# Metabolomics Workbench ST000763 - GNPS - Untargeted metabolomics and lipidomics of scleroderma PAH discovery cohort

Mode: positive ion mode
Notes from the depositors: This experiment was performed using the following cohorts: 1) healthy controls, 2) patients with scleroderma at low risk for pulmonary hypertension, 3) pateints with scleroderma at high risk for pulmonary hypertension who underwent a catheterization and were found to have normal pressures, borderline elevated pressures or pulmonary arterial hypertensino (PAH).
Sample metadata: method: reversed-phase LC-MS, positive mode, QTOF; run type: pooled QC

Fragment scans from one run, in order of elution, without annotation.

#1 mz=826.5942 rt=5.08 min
184.0756 ... 199
549.4920 ... 361
767.5302 ... 28
808.5843 ... 999
826.5884 ... 981

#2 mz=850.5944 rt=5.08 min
184.0724 ... 285
667.5240 ... 45
791.5214 ... 33
832.5835 ... 863
832.6470 ... 25
850.5920 ... 999

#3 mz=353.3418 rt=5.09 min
69.0719 ... 353
69.0761 ... 118
84.0835 ... 260
100.1108 ... 43
126.0384 ... 143
181.0942 ... 57
183.0845 ... 58
236.1730 ... 131
252.1278 ... 203
254.1409 ... 339
270.1004 ... 233
270.1087 ... 140
270.1746 ... 140
285.2940 ... 215
353.3396 ... 999

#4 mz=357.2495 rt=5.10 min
83.0860 ... 53
100.1192 ... 174
138.1499 ... 999
198.2140 ... 490
348.2438 ... 433
357.2448 ... 986

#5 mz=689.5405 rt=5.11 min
59.0616 ... 63
163.1184 ... 45
184.0744 ... 210
185.0779 ... 10
186.0826 ... 67
491.4623 ... 16
498.4756 ... 31
514.4824 ... 266
577.2709 ... 68
659.4059 ... 54
671.5101 ... 73
681.5538 ... 441
689.5461 ... 999

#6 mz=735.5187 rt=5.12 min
100.1129 ... 121
184.0717 ... 472
185.0693 ... 39
186.0770 ... 138
552.4756 ... 170
610.2654 ... 36
616.1738 ... 180
617.1541 ... 420
617.2060 ... 108
638.4529 ... 207
675.2073 ... 38
676.4695 ... 88
676.5264 ... 339
676.5540 ... 38
677.5482 ... 999
677.5831 ... 151
697.5061 ... 306
697.5426 ... 153
705.5013 ... 77
714.4387 ... 39

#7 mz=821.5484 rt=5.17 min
184.0724 ... 20
219.1750 ... 144
350.1727 ... 46
512.2720 ... 18
530.2784 ... 18
568.3352 ... 41
586.3429 ... 17
617.1813 ... 16
638.4818 ... 21
664.4651 ... 44
692.4023 ... 29
723.5403 ... 155
724.5522 ... 28
730.4371 ... 16
739.5172 ... 24
748.4551 ... 29
761.4916 ... 43
762.4704 ... 42
786.5070 ... 79
804.4984 ... 34
804.5283 ... 49
821.5414 ... 999

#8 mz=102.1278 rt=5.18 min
58.0683 ... 90
59.9000 ... 22
60.0476 ... 893
60.0830 ... 145
72.0847 ... 25
74.0988 ... 34
102.1297 ... 999

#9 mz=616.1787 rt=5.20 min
225.0641 ... 80
281.0554 ... 61
282.0596 ... 78
283.0464 ... 216
284.0452 ... 34
285.0446 ... 90
297.0849 ... 11
299.0819 ... 46
300.0957 ... 23
301.0769 ... 46
357.0706 ... 138
358.0609 ... 38
498.1400 ... 81
557.1566 ... 203
599.1194 ... 97
616.1740 ... 999

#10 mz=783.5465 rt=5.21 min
184.0766 ... 51
185.0791 ... 32
217.1611 ... 39
218.1693 ... 28
219.1720 ... 53
220.1789 ... 78
260.1646 ... 28
346.1661 ... 27
346.1844 ... 49
565.3319 ... 31
565.3580 ... 80
664.4631 ... 87
666.4751 ... 15
723.5404 ... 306
724.4187 ... 31
724.4969 ... 47
731.5124 ... 32
752.5218 ... 24
765.5286 ... 24
765.5504 ... 39
765.5728 ... 24
783.5582 ... 999

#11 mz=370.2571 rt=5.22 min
118.9281 ... 56
136.9395 ... 241
162.9486 ... 395
262.2614 ... 125
361.2633 ... 483
370.2611 ... 999

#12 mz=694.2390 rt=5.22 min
83.0842 ... 106
100.1130 ... 304
579.5439 ... 250
694.2365 ... 999

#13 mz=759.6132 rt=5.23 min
184.0738 ... 284
701.5590 ... 999
759.6120 ... 162

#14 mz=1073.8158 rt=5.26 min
540.4726 ... 57
664.4642 ... 153
723.5412 ... 999
1073.8162 ... 521

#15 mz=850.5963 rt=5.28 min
184.0732 ... 114
649.5169 ... 16
667.4552 ... 24
667.4847 ... 20
667.5120 ... 18
667.5405 ... 25
773.5014 ... 14
791.4507 ... 39
791.5197 ... 87
819.4675 ... 14
819.5443 ... 14
832.5894 ... 484
850.5909 ... 999

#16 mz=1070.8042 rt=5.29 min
621.3386 ... 53
680.3964 ... 46
723.5570 ... 29
863.4869 ... 31
882.6043 ... 18
1052.7739 ... 11
1070.8042 ... 999

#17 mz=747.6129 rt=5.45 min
184.0739 ... 339
689.5623 ... 999
747.6085 ... 238

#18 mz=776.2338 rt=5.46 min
147.0639 ... 12
207.0308 ... 25
221.0830 ... 11
223.0631 ... 65
266.9980 ... 77
281.0516 ... 187
297.0827 ... 58
315.0966 ... 9
324.9871 ... 9
341.0163 ... 186
355.0695 ... 443
371.1024 ... 460
389.1123 ... 30
415.0361 ... 38
429.0876 ... 224
445.1203 ... 243
503.1059 ... 159
519.1376 ... 59
741.1916 ... 176
776.2339 ... 999

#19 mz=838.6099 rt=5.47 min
184.0732 ... 139
780.5546 ... 999
838.6144 ... 163

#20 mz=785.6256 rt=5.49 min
184.0737 ... 413
185.0741 ... 58
310.3124 ... 48
341.3078 ... 24
361.2703 ... 26
625.5281 ... 23
626.5224 ... 103
644.4683 ... 38
709.5405 ... 43
725.5338 ... 25
727.5735 ... 999
767.5327 ... 158
767.5767 ... 135
767.6110 ... 39
768.5402 ... 39

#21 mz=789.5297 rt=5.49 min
184.0737 ... 133
185.0741 ... 26
730.5393 ... 109
731.5414 ... 999
776.5300 ... 24
789.5235 ... 82

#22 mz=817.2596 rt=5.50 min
59.0629 ... 115
184.0733 ... 34
219.1732 ... 43
688.3875 ... 44
730.5321 ... 199
730.5729 ... 11
744.4520 ... 11
754.5331 ... 11
759.5406 ... 103
780.5685 ... 58
804.5735 ... 12
817.2566 ... 999

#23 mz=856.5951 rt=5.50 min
59.0622 ... 47
184.0726 ... 200
550.3428 ... 73
631.4069 ... 79
632.4305 ... 52
633.4265 ... 79
673.5558 ... 27
752.5059 ... 36
755.5278 ... 172
794.5404 ... 44
796.5508 ... 44
798.5736 ... 81
802.5271 ... 30
812.4716 ... 15
812.5380 ... 104
826.5240 ... 45
838.5846 ... 60
856.5956 ... 999

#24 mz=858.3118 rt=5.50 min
59.0612 ... 14
100.1137 ... 172
759.5698 ... 17
776.5083 ... 85
858.3163 ... 999

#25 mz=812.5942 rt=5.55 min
184.0731 ... 226
627.5259 ... 27
671.5128 ... 20
752.5255 ... 55
754.5369 ... 999
794.6073 ... 154
812.5933 ... 611

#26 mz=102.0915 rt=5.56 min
58.0679 ... 91
60.0478 ... 999
60.0849 ... 227
74.0978 ... 65
102.0941 ... 941

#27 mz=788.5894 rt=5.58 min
184.0728 ... 210
730.5390 ... 999

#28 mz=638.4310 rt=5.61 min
88.1135 ... 92
223.0533 ... 88
271.2083 ... 40
279.1156 ... 61
335.1793 ... 52
397.0554 ... 53
453.1180 ... 66
453.1377 ... 31
495.2581 ... 26
509.1846 ... 316
565.2498 ... 175
621.3104 ... 999
638.4318 ... 337

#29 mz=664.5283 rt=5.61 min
86.1012 ... 13
124.9996 ... 16
184.0713 ... 422
219.1731 ... 20
317.1482 ... 17
386.1379 ... 19
446.1665 ... 102
664.5288 ... 999

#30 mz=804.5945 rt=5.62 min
184.0740 ... 751
219.1753 ... 863
220.1783 ... 999
221.1804 ... 438
222.1840 ... 71
621.4767 ... 78
731.4667 ... 34
745.4677 ... 64
786.5342 ... 33
787.5351 ... 364

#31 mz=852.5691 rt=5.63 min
69.0494 ... 59
146.9871 ... 41
184.0739 ... 168
647.4957 ... 118
647.5156 ... 43
669.4818 ... 771
669.5280 ... 109
793.4772 ... 999
793.5128 ... 183
834.5624 ... 97
834.6076 ... 110
834.6297 ... 73
834.6684 ... 49

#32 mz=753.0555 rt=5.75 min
184.0720 ... 362
478.3285 ... 140
524.3220 ... 146
542.4806 ... 217
619.4665 ... 293
666.4844 ... 476
703.5530 ... 116
703.5823 ... 490
703.6243 ... 29
704.5867 ... 102
725.5576 ... 999
726.5548 ... 59
743.4493 ... 65
743.4917 ... 30
753.0499 ... 180

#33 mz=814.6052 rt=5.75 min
184.0737 ... 130
756.5529 ... 999
814.6109 ... 122

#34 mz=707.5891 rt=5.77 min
125.0026 ... 5
127.0086 ... 8
184.0736 ... 223
185.0773 ... 111
186.0778 ... 140
187.0802 ... 37
689.5724 ... 12
704.5714 ... 8
707.5872 ... 999

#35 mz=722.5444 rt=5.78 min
184.0724 ... 20
264.2747 ... 10
280.2614 ... 37
346.0094 ... 7
371.2790 ... 9
433.2673 ... 10
462.7963 ... 27
502.5025 ... 113
520.5037 ... 87
520.5256 ... 16
656.4155 ... 25
682.4459 ... 11
682.4605 ... 14
682.4771 ... 6
693.0102 ... 115
693.0475 ... 6
722.5452 ... 999

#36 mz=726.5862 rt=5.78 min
503.5007 ... 36
542.4798 ... 34
542.4994 ... 76
543.4929 ... 556
666.4809 ... 94
667.4868 ... 999

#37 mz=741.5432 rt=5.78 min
86.1015 ... 9
162.9479 ... 13
184.0754 ... 114
185.0681 ... 14
502.3264 ... 15
558.4574 ... 8
667.4942 ... 70
682.4307 ... 35
682.4590 ... 185
703.5666 ... 18
704.5735 ... 90
725.5580 ... 55
725.5825 ... 27
726.5792 ... 82
741.5323 ... 999

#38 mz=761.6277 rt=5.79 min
184.0738 ... 261
703.5739 ... 999
761.6174 ... 133

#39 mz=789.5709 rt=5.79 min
184.0730 ... 410
185.0854 ... 37
517.2591 ... 42
648.4792 ... 163
648.5112 ... 999
780.5599 ... 151
781.5505 ... 188
781.5763 ... 153
789.5809 ... 928

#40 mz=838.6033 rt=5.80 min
184.0735 ... 131
780.5531 ... 999
838.6036 ... 192

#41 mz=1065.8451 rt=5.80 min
184.0712 ... 194
542.4804 ... 192
666.4671 ... 221
703.5700 ... 830
725.5532 ... 999
1065.8375 ... 656

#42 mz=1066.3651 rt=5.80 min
184.0714 ... 146
542.4869 ... 85
543.4936 ... 49
666.4833 ... 171
667.4888 ... 40
703.5758 ... 999
704.5693 ... 395
704.6033 ... 105
714.5671 ... 41
715.0803 ... 41
725.5592 ... 804
726.5306 ... 93
726.5638 ... 281

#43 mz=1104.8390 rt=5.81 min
184.0630 ... 28
184.0694 ... 124
184.0752 ... 55
666.4890 ... 209
667.4796 ... 367
703.5544 ... 377
703.5771 ... 999
704.5703 ... 269
725.5263 ... 55
725.5546 ... 819
725.5983 ... 109
726.5430 ... 219
802.5345 ... 172
1104.8544 ... 101

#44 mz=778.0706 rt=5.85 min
184.0741 ... 502
185.0761 ... 26
595.4737 ... 119
719.4681 ... 157
725.5687 ... 46
726.5715 ... 44
756.5531 ... 999
757.5168 ... 26
757.5580 ... 100

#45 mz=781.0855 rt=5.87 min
124.9996 ... 39
184.0732 ... 999
778.5416 ... 23

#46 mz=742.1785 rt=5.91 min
184.0668 ... 496
184.0754 ... 999
185.0728 ... 259
185.0837 ... 172
262.2597 ... 137
336.2213 ... 233
469.2891 ... 92
478.3136 ... 185
528.5058 ... 291
546.5333 ... 889
568.5117 ... 101
575.5144 ... 203
729.5285 ... 457
729.5933 ... 228
735.5565 ... 458
739.7021 ... 345

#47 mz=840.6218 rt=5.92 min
184.0734 ... 139
782.5696 ... 999
840.6096 ... 350

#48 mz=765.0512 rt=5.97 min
133.1046 ... 20
184.0736 ... 368
337.2702 ... 88
568.5062 ... 106
579.5203 ... 26
595.4503 ... 33
595.4789 ... 20
621.4884 ... 38
623.5019 ... 999
624.5075 ... 405
624.5411 ... 21
666.4925 ... 25
692.4771 ... 27
692.5064 ... 108
706.5381 ... 110
719.4616 ... 54
725.5565 ... 172
751.5663 ... 234
752.5682 ... 30

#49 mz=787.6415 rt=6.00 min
86.0991 ... 47
184.0755 ... 509
185.0767 ... 34
186.0789 ... 68
478.3453 ... 37
528.5059 ... 115
544.5054 ... 88
646.4891 ... 191
708.4489 ... 67
727.5730 ... 203
728.4745 ... 169
729.5263 ... 45
729.5530 ... 68
729.5900 ... 999

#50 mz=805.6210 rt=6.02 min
146.9842 ... 31
184.0740 ... 397
550.3333 ... 26
600.5169 ... 60
621.4784 ... 24
621.5007 ... 23
622.4923 ... 201
645.4687 ... 11
706.5605 ... 11
732.5429 ... 47
745.4898 ... 29
746.4874 ... 297
769.5150 ... 23
782.5706 ... 91
782.6035 ... 22
803.0052 ... 12
804.0093 ... 24
805.6200 ... 999

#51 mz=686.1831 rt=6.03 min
207.0313 ... 127
223.0627 ... 170
248.9898 ... 27
267.0002 ... 122
281.0519 ... 500
297.0811 ... 174
341.0202 ... 43
355.0699 ... 916
371.1024 ... 459
373.0811 ... 42
429.0862 ... 221
669.1675 ... 79
686.1823 ... 999

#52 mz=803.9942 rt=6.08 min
86.0986 ... 25
125.0013 ... 33
184.0736 ... 999
185.0765 ... 144
603.5352 ... 144
620.4679 ... 32
621.4904 ... 44
745.4873 ... 61
782.5684 ... 406
783.5508 ... 43
783.5785 ... 241
783.6248 ... 34
784.5630 ... 78
784.5894 ... 54
786.5507 ... 27
786.5979 ... 29

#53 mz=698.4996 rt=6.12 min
119.0873 ... 178
135.0775 ... 35
337.2798 ... 40
413.3190 ... 27
557.4729 ... 51
561.3687 ... 24
681.4729 ... 999
681.5145 ... 39
698.4932 ... 506

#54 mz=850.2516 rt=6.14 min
147.0629 ... 14
184.0724 ... 20
221.0857 ... 17
223.0651 ... 41
266.9879 ... 12
267.0050 ... 42
281.0537 ... 108
297.0803 ... 45
341.0211 ... 138
355.0724 ... 539
371.1019 ... 300
389.1188 ... 17
429.0923 ... 169
445.1252 ... 203
503.1075 ... 82
519.1426 ... 18
577.1198 ... 18
577.1602 ... 13
790.5743 ... 16
815.2169 ... 145
815.2583 ... 37
850.2573 ... 999

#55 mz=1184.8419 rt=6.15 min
184.0751 ... 100
621.4820 ... 61
745.4687 ... 80
758.5686 ... 132
780.5479 ... 34
782.5668 ... 587
783.5720 ... 181
783.5981 ... 70
784.5704 ... 36
804.5466 ... 999
805.5219 ... 67
805.5551 ... 499
806.5573 ... 97
806.6140 ... 46
807.5605 ... 35
829.5349 ... 47
1184.8458 ... 307

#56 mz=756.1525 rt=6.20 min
125.0055 ... 100
184.0746 ... 999
185.0771 ... 76

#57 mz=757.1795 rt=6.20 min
184.0731 ... 999
185.0817 ... 41
478.3350 ... 87
573.4963 ... 72

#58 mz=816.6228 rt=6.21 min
184.0733 ... 161
758.5702 ... 999
816.6155 ... 217

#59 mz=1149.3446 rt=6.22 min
184.0733 ... 134
575.5104 ... 22
576.5339 ... 30
597.4745 ... 22
598.4926 ... 22
721.4850 ... 106
722.4867 ... 42
758.5701 ... 999
759.5737 ... 597
760.5511 ... 30
760.5808 ... 109
760.6151 ... 30
780.5366 ... 276
780.5638 ... 491
781.5536 ... 608
782.5647 ... 443
783.5537 ... 30
1149.3395 ... 657

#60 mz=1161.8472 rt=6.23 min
184.0736 ... 83
721.4746 ... 45
758.5695 ... 999
759.5698 ... 224
759.6012 ... 35
760.5652 ... 150
780.5352 ... 154
780.5601 ... 59
781.5424 ... 151
781.5704 ... 114
782.5724 ... 238
783.5786 ... 112
784.5868 ... 140
804.5397 ... 59
805.5668 ... 49
806.5732 ... 116
807.5270 ... 30
807.5781 ... 40
808.5825 ... 234
808.6104 ... 45
1033.7380 ... 59
1161.8463 ... 347

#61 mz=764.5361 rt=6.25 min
579.5355 ... 999
623.5045 ... 388
764.5363 ... 672

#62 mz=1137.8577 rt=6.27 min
184.0721 ... 134
758.5715 ... 999
759.5737 ... 538
1137.8461 ... 22

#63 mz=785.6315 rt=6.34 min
86.0980 ... 30
125.0003 ... 75
184.0733 ... 999
185.0761 ... 390
523.3571 ... 24
783.0797 ... 83
